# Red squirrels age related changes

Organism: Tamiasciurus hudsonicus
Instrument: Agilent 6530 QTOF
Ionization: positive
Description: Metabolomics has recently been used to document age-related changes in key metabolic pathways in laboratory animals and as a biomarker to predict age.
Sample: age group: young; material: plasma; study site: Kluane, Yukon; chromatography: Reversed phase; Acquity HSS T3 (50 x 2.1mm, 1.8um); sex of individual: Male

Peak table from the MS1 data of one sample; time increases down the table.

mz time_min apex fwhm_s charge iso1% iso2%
603.437 23.80 2.4e3 4 - - -
599.438 23.82 4.5e3 4 - - -
539.377 23.82 2.7e3 3 1 46 -
881.751 23.82 2.4e3 10 1 42 -
116.986 23.83 7.6e3 55 - - -
927.742 23.83 5.4e3 4 - - -
738.550 23.83 4.7e3 5 1 60 26
896.768 23.83 4.6e3 22 - - -
290.928 23.83 3.2e3 8 - - -
170.985 23.83 2.5e3 41 - - -
304.941 23.83 2.5e3 15 - - -
849.697 23.84 9.9e3 22 1 59 -
677.556 23.84 4.3e3 5 1 47 -
214.988 23.84 3.9e3 65 - - -
899.722 23.84 3.8e3 11 - - -
893.706 23.84 3.1e3 22 - - -
699.546 23.84 2.5e3 4 - - -
369.355 23.85 3.5e3 4 - - -
808.571 23.85 2.4e3 14 1 57 -
671.570 23.86 6.2e3 3 1 44 -
705.570 23.86 2.6e3 8 - - -
669.559 23.86 1.5e4 5 1 52 -
741.551 23.86 9.0e3 3 1 69 -
778.537 23.86 8.1e3 5 - - -
779.536 23.86 7.3e3 4 - - -
776.528 23.86 6.9e3 3 1 57 -
559.400 23.86 6.6e3 3 2 74 -
393.758 23.86 5.3e3 3 - - -
459.384 23.86 4.5e3 3 1 35 -
373.243 23.86 4.1e3 3 2 47 -
785.514 23.86 3.2e3 3 - - -
568.381 23.86 3.1e3 2 - - -
708.530 23.86 3.1e3 4 1 70 -
394.756 23.86 3.0e3 3 2 59 -
755.032 23.86 2.8e3 2 - - -
504.443 23.86 2.8e3 4 - - -
770.518 23.86 2.7e3 3 - - -
379.260 23.87 3.4e3 2 2 34 -
810.583 23.88 2.4e3 8 - - -
828.560 23.89 6.6e3 4 1 52 -
727.570 23.89 6.3e3 3 - - -
762.561 23.89 4.6e3 4 - - -
827.584 23.89 2.8e3 3 - - -
322.679 23.90 9.3e3 3 2 39 -
313.692 23.90 7.5e3 4 - - -
74.097 23.90 6.6e3 5 - - -
637.377 23.90 5.7e3 3 - - -
910.649 23.90 5.0e3 2 2 104 -
442.322 23.90 4.8e3 3 - - -
189.638 23.90 4.7e3 3 - - -
323.678 23.90 4.3e3 3 2 44 -
606.477 23.90 4.2e3 2 - - -
321.678 23.90 2.7e3 4 - - -
608.464 23.90 2.5e3 5 - - -
585.359 23.91 1.3e4 4 1 35 -
578.448 23.91 1.3e4 3 1 37 18
566.874 23.91 1.3e4 3 - - -
649.330 23.91 1.2e4 4 1 41 48
575.361 23.91 1.1e4 3 2 60 -
567.407 23.91 9.1e3 2 - - -
576.861 23.91 4.2e3 3 - - -
642.326 23.91 3.6e3 4 1 51 -
574.367 23.91 3.2e3 3 2 58 -
343.192 23.91 2.8e3 3 - - -
588.367 23.91 2.5e3 4 - - -
847.559 23.91 1.0e4 3 2 94 -
688.331 23.91 7.9e3 3 1 47 -
861.068 23.91 7.0e3 3 2 116 -
434.142 23.91 6.9e3 4 1 36 -
379.216 23.91 5.9e3 3 - - -
868.058 23.91 4.7e3 3 2 107 -
120.995 23.91 3.2e3 4 - - -
903.148 23.91 2.7e3 3 - - -
674.345 23.92 4.6e3 6 - - -
853.068 23.92 3.8e3 3 2 138 -
855.068 23.92 2.8e3 3 - - -
537.415 23.93 4.0e3 6 1 44 34
845.073 23.93 3.9e3 3 2 90 -
551.399 23.93 2.6e3 4 - - -
590.476 23.94 4.0e3 8 1 46 -
386.123 23.94 3.8e3 7 1 31 -
916.631 23.94 3.2e3 4 - - -
807.578 23.94 2.8e3 5 2 87 -
672.336 23.95 1.2e4 4 1 48 -
916.523 23.95 6.1e3 4 1 67 46
562.450 23.95 5.6e3 7 - - -
915.144 23.95 4.6e3 4 2 115 -
952.151 23.95 3.1e3 4 2 109 -
630.313 23.95 2.6e3 2 - - -
837.072 23.95 2.5e3 3 2 132 -
567.371 23.96 8.8e3 4 2 60 -
550.881 23.96 1.1e4 4 2 56 -
560.366 23.96 6.0e3 3 2 60 -
626.330 23.96 5.9e3 7 - - -
314.682 23.97 8.4e3 5 2 43 -
940.150 23.97 7.0e3 4 2 103 -
752.522 23.97 6.7e3 6 1 49 -
983.729 23.97 4.4e3 4 1 71 39
315.680 23.97 4.3e3 5 2 39 -
634.334 23.97 4.3e3 5 - - -
700.569 23.97 3.3e3 3 - - -
722.546 23.97 2.5e3 5 - - -
633.335 23.98 1.2e4 6 1 37 50
742.538 23.98 1.2e4 4 1 47 18
615.359 23.98 1.0e4 4 1 33 14
631.345 23.98 6.3e3 7 1 38 -
750.557 23.98 3.3e3 5 1 47 -
294.177 23.98 3.2e3 5 2 36 -
715.575 23.99 1.1e4 4 1 44 15
768.554 23.99 7.7e3 4 1 51 -
726.543 23.99 7.6e3 4 - - -
305.696 23.99 3.6e3 6 - - -
674.949 23.99 3.4e3 5 1 46 -
750.563 23.99 3.3e3 4 1 47 -
621.370 23.99 3.2e3 5 - - -
314.190 23.99 2.8e3 7 - - -
948.147 23.99 2.5e3 4 2 138 -
826.554 24.00 5.5e3 6 - - -
627.335 24.00 4.3e3 8 1 46 -
738.521 24.00 4.1e3 6 1 50 -
682.949 24.00 3.0e3 4 2 95 -
664.524 24.00 2.8e3 9 1 62 -
205.988 24.01 3.7e3 12 - - -
418.742 24.01 3.2e3 6 - - -
409.754 24.02 1.2e4 5 2 54 -
159.983 24.02 6.2e3 7 1 21 -
702.546 24.02 4.6e3 4 - - -
113.976 24.02 3.5e3 7 - - -
608.997 24.02 2.5e3 8 - - -
110.009 24.02 2.4e3 7 - - -
141.960 24.03 1.5e4 7 - - -
127.957 24.03 1.1e4 7 - - -
101.965 24.03 7.7e3 7 - - -
142.991 24.03 7.0e3 7 - - -
174.958 24.03 6.6e3 6 - - -
138.972 24.03 4.4e3 7 - - -
98.962 24.03 4.2e3 7 - - -
133.931 24.03 4.1e3 5 - - -
369.353 24.03 3.8e3 5 - - -
126.986 24.03 3.7e3 7 - - -
135.927 24.03 2.8e3 6 - - -
97.969 24.03 2.5e3 7 - - -
129.978 24.03 2.4e3 7 - - -
901.727 24.04 1.2e4 4 1 62 52
173.961 24.04 8.8e3 7 - - -
182.969 24.04 7.5e3 13 - - -
669.557 24.04 7.3e3 4 1 54 -
116.986 24.04 7.0e3 7 - - -
872.766 24.04 4.0e3 4 1 62 24
718.543 24.04 4.0e3 4 - - -
860.498 24.04 3.5e3 6 1 58 -
855.732 24.04 3.2e3 6 1 58 -
853.719 24.04 3.1e3 5 - - -
188.979 24.04 3.0e3 7 - - -
290.927 24.04 2.5e3 6 - - -
122.978 24.04 2.4e3 8 - - -
854.569 24.05 1.5e4 4 1 58 27
167.010 24.05 5.1e3 7 - - -
589.245 24.05 4.8e3 4 1 45 -
176.953 24.05 4.4e3 6 - - -
214.988 24.05 3.7e3 8 - - -
139.984 24.05 2.9e3 7 - - -
870.524 24.05 2.4e3 5 - - -
876.552 24.06 1.1e4 3 1 56 -
810.565 24.06 1.1e4 4 1 55 24
832.552 24.06 9.3e3 3 1 53 -
476.316 24.06 4.6e3 4 1 29 -
589.250 24.06 4.2e3 4 1 51 -
691.573 24.06 4.0e3 4 1 58 -
155.003 24.06 3.3e3 7 - - -
846.529 24.06 3.1e3 3 - - -
848.556 24.06 2.7e3 3 - - -
144.969 24.06 2.6e3 4 - - -
740.526 24.06 2.6e3 5 - - -
713.555 24.06 2.5e3 3 - - -
795.511 24.06 2.9e3 3 - - -
754.539 24.06 2.7e3 6 - - -
787.530 24.07 7.7e3 7 - - -
793.547 24.07 7.5e3 6 - - -
749.036 24.07 5.1e3 6 2 105 -
752.042 24.07 4.8e3 6 - - -
757.036 24.07 4.5e3 5 - - -
759.549 24.07 4.4e3 5 - - -
758.027 24.07 4.3e3 6 1 75 -
761.534 24.07 3.3e3 7 2 74 -
741.533 24.07 3.2e3 6 - - -
661.527 24.07 2.6e3 4 - - -
760.538 24.07 2.5e3 9 - - -
798.508 24.08 1.5e4 5 1 61 -
401.764 24.08 1.2e4 5 2 42 -
792.549 24.08 6.3e3 7 - - -
397.264 24.08 5.5e3 6 - - -
777.578 24.08 4.2e3 2 - - -
482.034 24.08 2.6e3 4 3 95 -
731.534 24.09 1.6e4 4 2 78 -
381.250 24.09 9.2e3 5 2 46 -
379.252 24.09 6.3e3 6 2 49 -
728.030 24.09 4.4e3 5 1 54 56
184.073 24.09 2.8e3 5 - - -
402.762 24.09 2.7e3 6 2 45 -
